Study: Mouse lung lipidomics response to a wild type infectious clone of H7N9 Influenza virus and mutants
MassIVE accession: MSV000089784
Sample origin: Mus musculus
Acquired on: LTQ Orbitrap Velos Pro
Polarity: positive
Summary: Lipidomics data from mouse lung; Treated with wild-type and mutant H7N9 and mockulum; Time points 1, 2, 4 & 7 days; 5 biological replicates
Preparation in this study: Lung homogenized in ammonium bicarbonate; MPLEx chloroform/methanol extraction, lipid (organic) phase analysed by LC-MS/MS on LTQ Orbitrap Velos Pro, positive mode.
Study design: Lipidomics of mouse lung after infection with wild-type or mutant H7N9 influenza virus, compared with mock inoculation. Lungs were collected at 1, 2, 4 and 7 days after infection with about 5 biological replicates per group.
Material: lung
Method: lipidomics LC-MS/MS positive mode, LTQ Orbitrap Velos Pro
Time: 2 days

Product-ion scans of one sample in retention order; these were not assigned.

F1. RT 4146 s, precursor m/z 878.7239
{"peaks": [[573.644, 4.7], [575.667, 9.8], [595.653, 55.1], [596.630, 17.2], [597.604, 100.0], [598.584, 31.2], [599.600, 5.7], [601.637, 5.3], [621.604, 44.3], [622.618, 14.8], [623.595, 62.1], [624.584, 19.7]]}

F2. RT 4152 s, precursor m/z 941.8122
{"peaks": [[576.503, 16.8], [600.502, 6.4], [601.584, 11.6], [602.636, 24.8], [603.513, 8.9], [612.702, 12.7], [613.866, 9.7], [625.701, 7.1], [655.602, 7.2], [659.790, 30.0], [660.728, 7.9], [685.629, 17.9], [863.877, 7.8], [879.807, 7.4], [881.700, 13.5], [882.908, 14.2], [885.573, 9.7], [896.828, 16.1], [905.907, 8.7], [909.769, 6.9], [923.946, 100.0], [924.974, 24.4]]}

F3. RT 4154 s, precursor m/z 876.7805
{"peaks": [[575.658, 11.3], [576.585, 15.9], [577.579, 26.0], [578.588, 22.2], [579.595, 17.3], [580.639, 5.5], [595.536, 5.7], [597.543, 19.5], [599.618, 4.2], [600.580, 5.1], [601.605, 13.3], [602.572, 22.7], [603.615, 19.0], [604.630, 11.1], [605.606, 6.9], [621.538, 14.2], [623.644, 5.0], [841.888, 7.4], [859.006, 5.2], [859.851, 100.0]]}

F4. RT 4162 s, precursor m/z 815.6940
{"peaks": [[183.981, 100.0], [797.767, 26.0]]}

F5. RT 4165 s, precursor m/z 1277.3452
{"peaks": [[267.003, 9.5], [280.984, 44.1], [282.122, 8.3], [283.069, 6.6], [324.956, 11.6], [326.997, 11.0], [341.042, 41.9], [341.984, 19.7], [342.996, 7.7], [355.070, 100.0], [356.071, 29.6], [357.096, 26.9], [415.097, 11.3], [429.043, 61.9], [430.068, 33.1], [431.092, 39.3], [503.113, 43.3], [504.031, 26.1], [505.147, 22.7], [577.278, 7.0], [1245.428, 14.0], [1261.338, 8.0]]}

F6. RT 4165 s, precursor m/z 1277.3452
{"peaks": [[267.093, 9.7], [281.008, 43.8], [282.046, 10.5], [295.173, 4.5], [325.036, 10.2], [326.938, 7.9], [340.993, 36.2], [341.952, 19.1], [355.069, 94.8], [356.098, 37.3], [369.198, 7.8], [370.281, 4.4], [415.084, 10.4], [429.104, 100.0], [430.116, 49.7], [503.234, 49.2], [504.222, 28.7], [577.207, 8.4], [651.418, 4.4], [1244.319, 11.3], [1259.450, 5.4], [1260.321, 4.8]]}

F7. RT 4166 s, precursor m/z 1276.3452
{"peaks": [[267.030, 6.6], [280.967, 37.9], [324.965, 13.9], [327.042, 10.1], [340.964, 33.8], [355.031, 89.9], [415.138, 9.6], [429.057, 100.0], [503.053, 52.2], [577.050, 8.3], [1243.350, 6.6], [1259.246, 6.4]]}

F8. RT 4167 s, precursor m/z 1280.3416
{"peaks": [[281.149, 32.6], [282.162, 26.9], [283.129, 17.6], [284.078, 22.9], [325.039, 27.3], [327.039, 19.8], [341.078, 25.1], [342.120, 26.0], [343.104, 36.2], [355.084, 100.0], [356.115, 70.1], [357.033, 79.8], [358.073, 22.8], [429.117, 87.7], [430.157, 67.5], [431.071, 95.5], [432.153, 20.9], [503.235, 27.0], [505.224, 62.0], [1246.898, 28.9], [1247.509, 19.0], [1262.358, 26.3]]}

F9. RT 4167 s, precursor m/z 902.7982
{"peaks": [[573.536, 9.7], [574.598, 6.2], [600.554, 4.9], [601.612, 14.9], [602.594, 26.7], [603.577, 27.6], [604.579, 20.6], [605.598, 19.5], [621.579, 15.1], [623.533, 17.1], [625.552, 5.1], [645.516, 20.7], [646.570, 13.7], [647.632, 5.7], [867.882, 7.1], [884.952, 9.9], [885.847, 100.0], [902.811, 56.4]]}

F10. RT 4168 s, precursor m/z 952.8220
{"peaks": [[602.648, 6.5], [603.604, 8.7], [604.595, 15.7], [605.580, 37.1], [606.549, 39.6], [607.563, 22.7], [625.528, 6.9], [627.592, 5.5], [628.642, 4.0], [629.621, 4.3], [651.605, 7.7], [652.596, 13.6], [653.596, 15.2], [654.539, 5.4], [655.747, 6.2], [671.553, 9.2], [917.820, 4.8], [934.891, 10.8], [935.863, 100.0], [936.748, 5.6]]}

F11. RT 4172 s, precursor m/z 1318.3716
{"peaks": [[461.350, 9.3], [565.551, 22.8], [705.225, 17.6], [730.135, 9.5], [767.413, 8.3], [813.477, 10.6], [871.842, 19.1], [909.881, 19.4], [912.041, 10.4], [1061.820, 20.6], [1064.976, 33.1], [1149.973, 31.8], [1225.984, 7.4], [1272.382, 23.0], [1275.502, 12.9], [1300.509, 100.0], [1301.226, 13.5]]}

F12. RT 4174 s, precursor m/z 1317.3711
{"peaks": [[489.529, 20.1], [754.598, 12.0], [911.290, 9.0], [994.221, 15.7], [1012.849, 12.9], [1058.133, 22.0], [1107.134, 12.2], [1120.443, 9.5], [1123.318, 15.1], [1136.540, 13.6], [1150.217, 8.8], [1155.228, 19.2], [1166.730, 12.1], [1202.084, 11.8], [1203.245, 8.7], [1236.227, 13.3], [1254.272, 7.3], [1256.171, 8.6], [1281.336, 14.3], [1283.509, 24.2], [1299.092, 100.0], [1299.974, 26.9]]}

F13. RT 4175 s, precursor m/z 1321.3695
{"peaks": [[504.302, 12.5], [563.272, 15.1], [602.793, 24.3], [747.813, 25.4], [814.980, 32.1], [884.867, 26.0], [901.022, 17.5], [902.058, 22.9], [911.818, 22.6], [1068.144, 33.7], [1093.241, 13.5], [1103.965, 37.7], [1259.673, 70.8], [1261.340, 100.0], [1264.286, 15.5], [1265.271, 46.9], [1276.137, 19.6], [1285.340, 12.5], [1291.874, 27.8], [1300.548, 29.2], [1303.161, 26.2], [1304.174, 42.8]]}

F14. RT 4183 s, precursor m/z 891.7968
{"peaks": [[549.571, 4.7], [575.681, 6.6], [576.648, 8.4], [577.533, 4.0], [578.649, 3.5], [591.596, 7.6], [592.626, 10.6], [593.667, 3.8], [604.542, 3.7], [609.505, 21.4], [610.545, 3.1], [611.600, 29.3], [612.529, 3.3], [619.645, 6.1], [620.600, 6.1], [621.636, 8.3], [623.578, 16.7], [635.594, 4.3], [856.941, 4.4], [873.969, 6.1], [874.903, 14.9], [891.792, 100.0]]}

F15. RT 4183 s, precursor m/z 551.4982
{"peaks": [[123.085, 17.3], [135.085, 13.1], [137.072, 16.1], [149.103, 9.2], [151.120, 8.8], [211.171, 24.8], [212.184, 15.8], [219.215, 13.1], [220.192, 11.4], [221.204, 11.0], [237.218, 47.4], [238.217, 43.5], [239.210, 100.0], [240.227, 32.6], [247.209, 8.1], [248.247, 9.7], [265.239, 36.5], [266.248, 42.6], [294.264, 9.0], [313.287, 9.4], [314.285, 12.4], [476.482, 14.3]]}

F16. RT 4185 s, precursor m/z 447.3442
{"peaks": [[85.109, 17.0], [99.093, 16.1], [141.058, 64.8], [148.930, 6.3], [289.060, 100.0], [307.135, 37.2], [431.096, 7.7]]}

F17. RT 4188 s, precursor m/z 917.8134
{"peaks": [[549.649, 27.4], [550.572, 22.8], [575.575, 20.2], [576.650, 27.9], [577.651, 58.6], [578.706, 55.1], [601.647, 31.4], [602.734, 28.8], [603.668, 26.5], [604.708, 19.2], [617.713, 26.4], [618.684, 50.8], [619.657, 18.3], [621.685, 19.2], [635.541, 26.6], [637.728, 21.4], [660.699, 25.5], [661.756, 40.6], [858.530, 40.2], [882.847, 35.4], [899.828, 64.8], [900.937, 100.0]]}

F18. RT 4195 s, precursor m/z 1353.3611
{"peaks": [[281.005, 23.0], [282.024, 10.4], [325.035, 13.2], [326.014, 14.8], [326.874, 9.6], [340.968, 52.1], [342.023, 37.2], [342.972, 15.7], [344.034, 11.1], [355.070, 100.0], [356.050, 59.3], [357.034, 47.6], [357.986, 10.9], [429.073, 89.7], [430.088, 63.7], [431.097, 50.3], [432.099, 19.5], [503.155, 24.0], [504.149, 30.0], [505.166, 25.5], [506.192, 13.0], [1320.272, 18.6]]}

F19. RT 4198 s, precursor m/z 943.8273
{"peaks": [[348.348, 16.6], [350.374, 23.3], [354.263, 17.4], [575.719, 24.7], [577.749, 31.3], [578.636, 21.8], [601.690, 51.5], [602.564, 28.0], [603.746, 31.2], [604.673, 59.6], [615.697, 26.9], [616.618, 16.8], [660.730, 17.6], [661.591, 27.4], [687.636, 83.9], [689.774, 19.7], [883.955, 29.8], [884.844, 45.0], [899.004, 22.0], [901.849, 43.1], [926.004, 100.0], [926.906, 41.5]]}

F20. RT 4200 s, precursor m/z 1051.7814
{"peaks": [[327.103, 7.9], [571.756, 9.2], [575.785, 7.0], [585.691, 7.0], [601.583, 7.5], [603.715, 6.2], [767.720, 8.0], [783.301, 6.3], [831.936, 7.1], [857.057, 7.7], [879.101, 7.2], [905.932, 34.3], [980.205, 6.8], [990.273, 9.9], [991.959, 26.8], [993.054, 5.9], [1009.178, 14.4], [1015.250, 6.6], [1016.107, 11.3], [1033.274, 51.1], [1034.144, 100.0], [1035.014, 12.2]]}

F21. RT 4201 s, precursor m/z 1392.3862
{"peaks": [[640.461, 26.5], [791.410, 10.7], [1064.343, 23.5], [1096.485, 27.5], [1306.736, 17.6], [1317.759, 42.1], [1330.684, 36.0], [1332.743, 36.7], [1374.566, 100.0], [1375.531, 65.6]]}

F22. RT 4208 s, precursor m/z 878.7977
{"peaks": [[575.552, 10.3], [576.578, 25.2], [577.584, 51.9], [578.573, 76.0], [579.579, 73.0], [580.577, 48.1], [581.569, 33.8], [597.616, 25.1], [599.551, 19.6], [601.592, 4.0], [602.599, 15.3], [603.593, 50.8], [604.605, 78.7], [605.589, 63.0], [606.674, 14.4], [607.637, 6.6], [623.548, 25.8], [843.928, 17.1], [860.866, 5.2], [861.832, 100.0]]}

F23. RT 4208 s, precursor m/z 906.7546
{"peaks": [[601.611, 5.0], [603.602, 2.8], [621.578, 7.3], [622.638, 4.1], [623.596, 66.4], [624.560, 30.4], [625.569, 35.0], [626.553, 16.0], [649.575, 3.3], [906.760, 100.0]]}

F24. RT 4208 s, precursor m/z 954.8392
{"peaks": [[603.684, 5.0], [605.627, 10.0], [606.716, 9.6], [607.694, 5.1], [629.738, 4.9], [631.792, 4.7], [632.734, 4.1], [653.653, 6.2], [654.756, 4.5], [655.658, 13.3], [656.665, 7.1], [657.762, 6.7], [919.972, 5.7], [936.161, 4.4], [937.036, 14.0], [937.942, 100.0]]}

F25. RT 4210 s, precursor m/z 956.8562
{"peaks": [[578.718, 2.1], [608.648, 2.8], [628.765, 2.0], [650.665, 2.1], [652.711, 3.2], [671.820, 5.7], [672.663, 9.8], [673.677, 5.8], [674.789, 8.9], [676.728, 2.7], [700.754, 5.5], [718.725, 2.2], [792.892, 2.4], [807.839, 2.1], [877.072, 2.3], [897.080, 4.1], [897.898, 4.1], [913.179, 3.1], [914.827, 2.7], [939.052, 10.4], [939.916, 11.6], [956.848, 100.0]]}

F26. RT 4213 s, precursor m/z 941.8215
{"peaks": [[197.097, 5.4], [355.384, 10.4], [399.297, 7.8], [435.186, 10.7], [521.634, 6.4], [565.576, 10.7], [570.044, 5.4], [592.429, 11.3], [593.633, 5.8], [594.808, 8.2], [603.646, 17.8], [604.529, 5.6], [618.772, 10.2], [628.681, 6.8], [642.618, 7.3], [644.854, 5.7], [653.635, 7.7], [745.958, 6.1], [906.466, 15.8], [907.150, 9.5], [923.992, 18.9], [924.959, 100.0]]}

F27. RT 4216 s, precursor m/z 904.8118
{"peaks": [[578.626, 5.3], [579.567, 9.1], [580.659, 5.0], [599.565, 5.6], [601.557, 12.1], [602.589, 21.8], [603.577, 36.5], [604.575, 41.0], [605.567, 39.0], [606.577, 24.0], [607.601, 19.3], [621.578, 16.2], [623.578, 32.9], [625.582, 24.0], [627.653, 5.6], [630.645, 8.6], [631.580, 7.9], [649.588, 10.7], [869.835, 10.7], [886.873, 11.3], [887.837, 100.0], [888.529, 5.6]]}

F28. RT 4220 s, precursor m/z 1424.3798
{"peaks": [[325.004, 26.1], [327.023, 10.3], [341.078, 25.2], [355.162, 61.5], [369.172, 8.0], [429.122, 100.0], [445.189, 11.1], [474.942, 8.3], [503.184, 44.1], [848.644, 11.9], [849.567, 11.3], [910.975, 7.7], [1021.298, 8.6], [1045.936, 13.0], [1121.067, 10.4], [1141.605, 18.2], [1185.489, 7.7], [1322.521, 15.1], [1360.901, 7.5], [1364.239, 8.2], [1365.346, 12.2], [1406.553, 14.0]]}

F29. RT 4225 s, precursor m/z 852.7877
{"peaks": [[551.592, 12.3], [552.594, 30.1], [553.583, 30.0], [577.639, 20.4], [578.622, 79.4], [579.605, 100.0], [835.856, 10.0]]}

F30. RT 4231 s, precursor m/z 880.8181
{"peaks": [[577.628, 13.5], [578.578, 34.4], [579.584, 84.2], [580.589, 100.0], [581.594, 62.8], [599.581, 45.6], [603.681, 6.2], [604.610, 15.0], [605.620, 45.7], [606.610, 60.2], [607.612, 44.2], [625.558, 29.3], [863.039, 5.7], [863.891, 27.5]]}

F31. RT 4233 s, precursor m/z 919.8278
{"peaks": [[577.645, 19.3], [578.672, 23.5], [590.565, 14.4], [592.687, 34.4], [603.673, 32.6], [604.540, 37.8], [617.709, 26.6], [618.574, 70.2], [619.538, 31.3], [620.547, 32.2], [621.640, 16.1], [623.611, 49.0], [625.744, 15.3], [637.659, 78.1], [639.608, 46.8], [663.836, 19.7], [856.871, 18.9], [861.514, 27.6], [874.923, 25.3], [884.933, 15.6], [901.796, 100.0], [902.778, 36.5]]}

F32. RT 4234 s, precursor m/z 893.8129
{"peaks": [[551.567, 21.3], [562.451, 25.8], [577.677, 57.8], [578.725, 62.7], [591.547, 29.1], [592.767, 25.8], [593.626, 47.6], [594.628, 75.7], [597.747, 17.1], [609.628, 28.1], [610.692, 21.7], [611.740, 100.0], [613.665, 33.3], [619.644, 35.8], [620.722, 76.0], [623.607, 65.0], [625.698, 39.5], [637.850, 31.7], [830.976, 17.3], [858.894, 25.6], [875.983, 73.4], [876.938, 44.5]]}

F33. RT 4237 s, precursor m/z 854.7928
{"peaks": [[551.549, 6.9], [552.506, 14.6], [553.534, 32.7], [554.555, 31.9], [555.529, 19.9], [573.567, 8.2], [577.531, 7.1], [578.549, 26.9], [579.557, 75.4], [580.567, 100.0], [581.555, 73.9], [599.539, 30.9], [836.790, 4.5], [837.812, 12.4]]}

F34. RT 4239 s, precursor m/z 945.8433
{"peaks": [[350.369, 21.2], [461.419, 14.2], [577.627, 73.4], [578.689, 100.0], [581.608, 18.4], [585.678, 11.6], [603.653, 31.8], [604.693, 27.5], [612.112, 14.7], [616.585, 20.3], [618.657, 45.8], [619.774, 11.6], [660.628, 12.1], [662.805, 39.2], [663.621, 60.0], [689.646, 50.8], [784.489, 12.2], [815.735, 15.8], [883.674, 12.8], [903.872, 11.5], [909.989, 32.8], [913.679, 13.9]]}

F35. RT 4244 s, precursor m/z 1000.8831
{"peaks": [[575.554, 6.7], [579.027, 10.5], [605.542, 13.9], [619.607, 8.4], [655.609, 7.3], [757.833, 5.1], [758.671, 5.4], [777.049, 5.5], [812.764, 5.2], [836.356, 7.7], [872.804, 5.5], [884.854, 10.7], [913.036, 12.1], [914.953, 5.2], [939.308, 5.9], [947.969, 7.0], [956.039, 8.7], [956.836, 8.6], [957.940, 5.7], [958.928, 6.1], [982.915, 100.0], [983.902, 19.0]]}

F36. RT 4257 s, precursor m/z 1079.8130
{"peaks": [[583.524, 5.6], [605.469, 6.9], [624.703, 5.2], [681.747, 7.7], [744.870, 5.3], [873.490, 7.7], [889.818, 7.9], [907.897, 6.0], [948.719, 6.6], [949.820, 5.9], [1006.055, 6.6], [1017.140, 10.7], [1020.115, 12.5], [1022.380, 7.2], [1034.019, 15.3], [1036.242, 9.1], [1043.478, 9.5], [1044.312, 9.2], [1051.355, 11.2], [1061.147, 61.9], [1062.270, 100.0], [1063.375, 13.0]]}

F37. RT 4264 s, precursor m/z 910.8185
{"peaks": [[561.579, 5.8], [563.619, 30.5], [589.620, 12.0], [611.579, 14.9], [624.584, 10.2], [625.606, 19.4], [626.615, 21.4], [627.638, 26.6], [628.621, 11.4], [629.674, 6.8], [637.584, 4.3], [651.669, 5.1], [653.612, 4.5], [893.106, 7.8], [893.921, 100.0]]}

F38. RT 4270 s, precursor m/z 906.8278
{"peaks": [[577.551, 4.9], [578.664, 6.4], [579.570, 7.9], [591.474, 4.5], [603.570, 21.4], [604.593, 54.2], [605.598, 86.6], [606.577, 100.0], [607.576, 92.7], [608.584, 9.4], [609.626, 6.7], [619.592, 4.1], [623.620, 14.4], [625.535, 19.3], [627.601, 4.9], [632.652, 7.2], [633.689, 12.6], [888.870, 8.4], [889.846, 37.1]]}

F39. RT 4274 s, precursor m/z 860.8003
{"peaks": [[538.709, 4.8], [539.687, 5.1], [561.565, 40.1], [563.593, 42.9], [575.677, 17.2], [577.583, 11.6], [578.563, 18.8], [587.688, 38.2], [589.593, 15.1], [601.670, 12.0], [602.611, 5.6], [603.574, 17.5], [604.573, 18.4], [825.870, 5.4], [842.989, 18.7], [843.884, 100.0]]}

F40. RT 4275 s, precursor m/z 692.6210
{"peaks": [[369.380, 34.0], [370.399, 100.0], [371.391, 72.6], [511.611, 4.3], [577.679, 7.3], [619.582, 5.4], [632.698, 4.9], [634.558, 8.1], [647.768, 10.0], [657.698, 7.7], [674.611, 31.6], [675.762, 64.8], [676.714, 4.4]]}

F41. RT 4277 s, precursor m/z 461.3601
{"peaks": [[99.094, 33.3], [113.130, 5.3], [141.027, 60.2], [148.983, 11.6], [155.034, 52.7], [289.129, 96.9], [303.056, 100.0], [307.106, 35.8], [321.140, 32.8], [405.302, 4.9], [443.364, 12.6]]}

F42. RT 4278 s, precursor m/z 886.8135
{"peaks": [[528.677, 5.4], [578.568, 5.8], [579.673, 5.3], [580.635, 5.9], [587.555, 22.9], [589.611, 17.8], [599.587, 11.6], [600.565, 44.7], [601.596, 100.0], [602.585, 83.0], [603.605, 53.3], [604.617, 47.2], [606.645, 5.9], [607.664, 7.8], [627.718, 10.2], [628.594, 45.1], [629.595, 71.3], [630.681, 22.9], [826.817, 6.1], [868.026, 9.6], [868.939, 46.5], [869.975, 45.2]]}

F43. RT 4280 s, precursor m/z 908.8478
{"peaks": [[579.577, 11.2], [580.550, 11.6], [581.605, 5.5], [599.573, 4.2], [603.689, 5.0], [604.609, 12.4], [605.611, 44.4], [606.614, 74.9], [607.634, 96.2], [608.625, 100.0], [609.613, 55.9], [625.582, 27.9], [627.591, 34.1], [633.668, 6.3], [634.690, 8.7], [635.720, 9.3], [890.838, 4.9], [891.898, 34.4]]}

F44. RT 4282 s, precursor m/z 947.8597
{"peaks": [[601.571, 24.7], [602.640, 16.9], [604.612, 47.0], [605.632, 50.6], [606.691, 29.6], [619.690, 15.3], [620.744, 74.4], [632.618, 17.7], [648.575, 31.5], [649.522, 15.0], [655.606, 15.2], [663.519, 23.4], [665.669, 27.5], [667.690, 27.5], [679.550, 16.3], [814.715, 22.9], [884.834, 50.8], [887.537, 19.0], [911.523, 17.2], [912.765, 20.1], [929.894, 100.0], [930.949, 58.9]]}

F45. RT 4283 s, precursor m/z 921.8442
{"peaks": [[576.722, 24.6], [577.652, 16.7], [578.653, 31.1], [602.523, 15.1], [604.686, 19.0], [605.621, 38.9], [606.686, 61.3], [617.652, 16.9], [619.605, 70.0], [620.543, 100.0], [621.668, 69.1], [622.733, 76.4], [623.650, 39.5], [625.526, 48.0], [637.575, 42.7], [639.630, 42.9], [648.806, 33.9], [847.660, 16.4], [865.878, 15.3], [886.842, 66.8], [903.849, 84.2], [904.909, 24.2]]}

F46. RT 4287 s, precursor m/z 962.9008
{"peaks": [[580.641, 7.8], [601.581, 13.0], [603.499, 8.8], [605.685, 24.0], [617.607, 22.6], [619.582, 58.2], [620.542, 7.7], [633.585, 15.5], [635.560, 35.2], [647.665, 16.3], [679.672, 7.2], [680.638, 23.5], [706.749, 13.0], [881.856, 9.3], [899.968, 23.5], [902.451, 10.6], [917.378, 7.5], [918.151, 11.8], [926.989, 8.7], [927.880, 48.6], [945.031, 65.0], [945.945, 100.0]]}

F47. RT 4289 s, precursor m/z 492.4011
{"peaks": [[100.112, 100.0], [123.117, 6.7], [149.023, 41.4], [198.862, 5.8], [202.242, 6.9], [268.751, 6.1], [324.654, 6.4], [413.400, 6.4]]}

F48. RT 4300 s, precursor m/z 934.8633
{"peaks": [[603.674, 20.3], [604.680, 27.6], [605.525, 48.1], [606.600, 35.4], [607.574, 29.4], [608.669, 11.8], [609.961, 9.3], [619.682, 8.8], [630.790, 8.4], [631.709, 16.3], [632.595, 39.6], [633.610, 54.8], [634.685, 53.3], [635.683, 61.9], [636.687, 12.2], [637.678, 11.5], [651.657, 6.0], [653.605, 7.3], [661.807, 9.2], [899.972, 17.6], [916.899, 17.7], [917.867, 100.0]]}

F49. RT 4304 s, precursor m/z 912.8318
{"peaks": [[563.594, 32.9], [613.585, 14.9], [625.658, 5.3], [626.566, 22.2], [627.551, 36.8], [628.559, 24.1], [629.578, 26.9], [630.579, 11.0], [631.598, 4.6], [639.655, 4.3], [653.560, 6.5], [655.685, 6.7], [895.085, 10.0], [895.875, 100.0]]}

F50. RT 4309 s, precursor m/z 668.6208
{"peaks": [[283.306, 9.1], [312.283, 5.0], [369.386, 46.7], [370.399, 100.0], [371.440, 60.2], [587.608, 4.8], [605.560, 5.7], [608.626, 5.2], [623.540, 8.4], [633.757, 4.7], [650.516, 31.2], [651.543, 20.5]]}

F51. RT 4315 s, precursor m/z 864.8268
{"peaks": [[537.588, 47.0], [549.461, 5.4], [551.551, 16.2], [563.567, 100.0], [564.660, 19.0], [565.579, 74.5], [577.660, 61.5], [578.699, 6.6], [579.612, 11.2], [589.694, 4.3], [590.614, 6.7], [591.604, 85.0], [593.593, 6.7], [605.694, 9.7], [679.633, 4.4], [846.482, 6.4], [847.181, 8.8], [847.862, 39.3]]}

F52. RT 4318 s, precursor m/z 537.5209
{"peaks": [[127.116, 4.1], [141.115, 5.2], [155.117, 7.5], [169.187, 4.8], [225.165, 12.1], [239.283, 4.9], [281.227, 35.4], [282.047, 12.1], [297.250, 11.8], [503.194, 4.2], [504.141, 27.3], [520.050, 100.0], [521.171, 6.4]]}

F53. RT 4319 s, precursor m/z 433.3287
{"peaks": [[85.084, 31.5], [99.107, 15.4], [127.028, 57.4], [141.041, 62.6], [148.942, 16.7], [274.318, 7.9], [275.113, 85.1], [289.055, 100.0], [293.197, 25.9], [307.116, 22.5], [320.888, 31.3], [322.885, 19.5], [415.311, 16.7], [416.221, 4.4]]}

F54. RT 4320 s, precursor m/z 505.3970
{"peaks": [[123.109, 4.5], [151.188, 4.3], [255.243, 4.4], [281.220, 10.8], [282.986, 14.3], [391.382, 4.9], [405.465, 8.2], [406.344, 5.6], [417.184, 10.0], [431.417, 5.2], [445.435, 15.7], [447.291, 13.5], [459.369, 8.8], [460.393, 13.2], [461.263, 5.8], [463.483, 9.3], [469.521, 12.2], [486.515, 10.2], [487.434, 100.0], [488.405, 30.5], [489.189, 5.3], [497.237, 5.2]]}

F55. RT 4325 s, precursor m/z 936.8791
{"peaks": [[579.612, 10.9], [580.566, 8.0], [581.649, 8.6], [605.567, 15.6], [606.571, 43.2], [607.573, 68.5], [608.565, 65.4], [609.582, 37.2], [621.653, 14.2], [632.633, 14.7], [633.623, 56.3], [634.595, 90.7], [635.596, 100.0], [636.622, 71.6], [637.599, 64.3], [653.708, 8.4], [655.632, 10.0], [661.722, 9.8], [662.731, 13.9], [663.720, 11.2], [918.936, 18.0], [919.926, 85.3]]}

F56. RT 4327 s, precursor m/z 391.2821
{"peaks": [[71.096, 12.2], [113.102, 31.2], [148.976, 95.8], [167.044, 26.3], [261.024, 19.4], [279.135, 100.0], [373.284, 9.8]]}

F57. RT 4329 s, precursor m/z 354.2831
{"peaks": [[103.055, 100.0], [175.078, 70.5], [336.309, 6.4], [337.254, 32.6]]}

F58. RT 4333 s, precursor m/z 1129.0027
{"peaks": [[549.511, 13.0], [551.614, 6.9], [573.599, 14.4], [575.582, 64.1], [577.586, 34.9], [601.582, 27.2], [603.719, 17.9], [827.849, 7.2], [829.802, 62.3], [831.797, 23.0], [855.836, 100.0], [857.863, 27.4], [883.911, 4.6], [1111.204, 7.2], [1112.140, 16.2]]}

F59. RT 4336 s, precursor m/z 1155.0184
{"peaks": [[573.594, 5.9], [575.677, 33.6], [577.536, 18.4], [599.676, 13.3], [601.604, 58.8], [603.549, 31.5], [853.832, 6.5], [855.830, 100.0], [856.837, 4.3], [857.947, 38.4], [881.938, 69.7], [883.970, 14.8], [1089.933, 9.2], [1119.926, 20.7], [1136.441, 12.0], [1137.451, 14.1], [1138.209, 21.8]]}

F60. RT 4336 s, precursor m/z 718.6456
{"peaks": [[100.112, 6.5], [184.072, 100.0]]}
